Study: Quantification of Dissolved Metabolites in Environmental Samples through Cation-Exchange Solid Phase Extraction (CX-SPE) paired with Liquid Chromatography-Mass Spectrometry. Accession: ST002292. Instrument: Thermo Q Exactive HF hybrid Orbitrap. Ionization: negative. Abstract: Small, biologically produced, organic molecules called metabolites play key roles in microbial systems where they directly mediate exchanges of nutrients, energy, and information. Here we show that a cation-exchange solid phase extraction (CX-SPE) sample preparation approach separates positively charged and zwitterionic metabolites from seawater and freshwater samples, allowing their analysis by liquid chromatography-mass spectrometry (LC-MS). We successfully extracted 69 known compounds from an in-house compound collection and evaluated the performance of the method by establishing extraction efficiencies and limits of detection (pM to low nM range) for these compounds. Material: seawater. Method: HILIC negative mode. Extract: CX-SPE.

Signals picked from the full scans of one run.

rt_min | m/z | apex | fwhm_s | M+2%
17.26 | 158.046 | 8.8e4 | 9 | -
17.26 | 191.057 | 8.1e4 | 29 | -
17.26 | 243.100 | 6.1e4 | 48 | -
17.26 | 219.088 | 4.7e4 | 44 | -
17.26 | 240.089 | 4.7e4 | 52 | -
17.26 | 220.084 | 4.6e4 | 24 | -
17.26 | 218.105 | 4.2e4 | 5 | -
17.26 | 148.062 | 3.8e4 | 48 | -
17.26 | 244.084 | 3.8e4 | 11 | -
17.26 | 61.009 | 3.7e4 | 13 | -
17.26 | 197.083 | 3.6e4 | 18 | -
17.27 | 169.051 | 7.0e4 | 7 | -
17.27 | 267.100 | 3.4e4 | 5 | -
17.29 | 84.044 | 3.7e4 | 23 | -
17.31 | 100.039 | 1.2e5 | 179 | -
17.31 | 199.073 | 5.2e4 | 34 | -
17.31 | 227.108 | 5.1e4 | 22 | -
17.31 | 188.093 | 4.7e4 | 25 | -
17.31 | 203.057 | 4.6e4 | 28 | -
17.31 | 108.044 | 3.9e4 | 62 | -
17.31 | 136.014 | 3.7e4 | 22 | -
17.31 | 132.039 | 3.7e4 | 7 | -
17.32 | 125.899 | 5.7e4 | 28 | -
17.37 | 136.891 | 4.1e4 | 23 | -
17.39 | 61.010 | 3.6e4 | 8 | -
17.40 | 61.027 | 6.7e4 | 20 | -
17.42 | 61.115 | 1.4e5 | 28 | -
17.42 | 218.068 | 3.9e4 | 37 | -
17.44 | 61.001 | 1.9e5 | 11 | -
17.44 | 115.075 | 1.6e5 | 331 | -
17.44 | 220.936 | 4.8e4 | 86 | -
17.44 | 192.911 | 3.6e4 | 11 | -
17.45 | 212.017 | 7.0e4 | 25 | -
17.45 | 158.054 | 3.5e4 | 10 | -
17.45 | 220.084 | 3.5e4 | 11 | -
17.47 | 209.009 | 8.9e4 | 11 | -
17.47 | 61.004 | 4.7e4 | 11 | -
17.47 | 121.059 | 3.8e4 | 10 | -
17.52 | 242.176 | 4.7e4 | 27 | -
17.52 | 256.086 | 3.9e4 | 12 | -
17.52 | 181.073 | 3.6e4 | 33 | -
17.52 | 134.864 | 3.5e4 | 19 | -
17.53 | 61.998 | 7.7e4 | 15 | -
17.57 | 227.105 | 5.9e4 | 26 | -
17.57 | 212.131 | 5.5e4 | 10 | -
17.58 | 117.928 | 7.0e4 | 23 | -
17.60 | 138.940 | 3.5e4 | 29 | -
17.63 | 320.896 | 6.8e4 | 177 | -
17.63 | 377.983 | 4.2e4 | 79 | -
17.65 | 178.073 | 3.5e4 | 7 | -
17.67 | 61.036 | 3.9e4 | 12 | -
17.67 | 215.010 | 3.8e4 | 21 | -
17.70 | 148.062 | 5.1e4 | 11 | -
17.70 | 158.054 | 4.2e4 | 44 | -
17.72 | 61.027 | 7.0e4 | 46 | -
17.75 | 100.039 | 1.2e5 | 29 | -
17.75 | 171.102 | 3.7e4 | 32 | -
17.76 | 191.019 | 1.5e5 | 323 | -
17.76 | 93.018 | 4.0e4 | 25 | -
17.76 | 157.086 | 3.8e4 | 23 | -
17.78 | 61.002 | 1.9e5 | 6 | -
17.78 | 61.115 | 1.6e5 | 5 | -
17.78 | 125.899 | 7.7e4 | 28 | -
17.78 | 212.019 | 7.1e4 | 36 | -
17.78 | 211.277 | 6.1e4 | 28 | -
17.78 | 222.915 | 4.1e4 | 30 | -
17.80 | 111.019 | 1.5e5 | 51 | -
17.80 | 117.020 | 8.6e4 | 4 | -
17.80 | 224.094 | 4.3e4 | 15 | -
17.80 | 137.071 | 3.8e4 | 34 | -
17.80 | 96.044 | 3.5e4 | 21 | -
17.81 | 94.040 | 5.3e4 | 18 | -
17.81 | 119.035 | 3.9e4 | 57 | -
17.81 | 151.070 | 3.9e4 | 13 | -
17.81 | 160.070 | 3.8e4 | 21 | -
17.81 | 170.027 | 3.7e4 | 42 | -
17.81 | 84.044 | 3.6e4 | 29 | -
17.85 | 182.047 | 4.2e4 | 32 | -
17.85 | 131.043 | 3.9e4 | 35 | -
17.86 | 220.084 | 4.1e4 | 43 | -
17.86 | 207.088 | 4.0e4 | 28 | -
17.88 | 135.030 | 7.4e4 | 43 | -
17.88 | 112.014 | 4.0e4 | 45 | -
17.90 | 309.886 | 7.6e4 | 27 | -
17.90 | 82.960 | 4.1e4 | 29 | -
17.90 | 230.068 | 3.6e4 | 20 | -
17.90 | 178.073 | 3.5e4 | 6 | -
17.91 | 96.987 | 5.0e4 | 28 | -
17.91 | 206.163 | 5.0e4 | 94 | -
17.93 | 157.011 | 6.7e4 | 129 | -
17.93 | 155.045 | 3.5e4 | 63 | -
17.94 | 227.104 | 6.7e4 | 7 | -
17.94 | 192.077 | 4.2e4 | 11 | -
17.94 | 218.105 | 3.9e4 | 53 | -
17.94 | 251.105 | 3.7e4 | 4 | -
17.98 | 61.017 | 8.4e4 | 9 | -
17.99 | 281.249 | 5.9e4 | 13 | -
17.99 | 158.016 | 4.7e4 | 42 | -
17.99 | 339.200 | 3.6e4 | 45 | -
18.01 | 96.976 | 2.8e5 | 5 | -
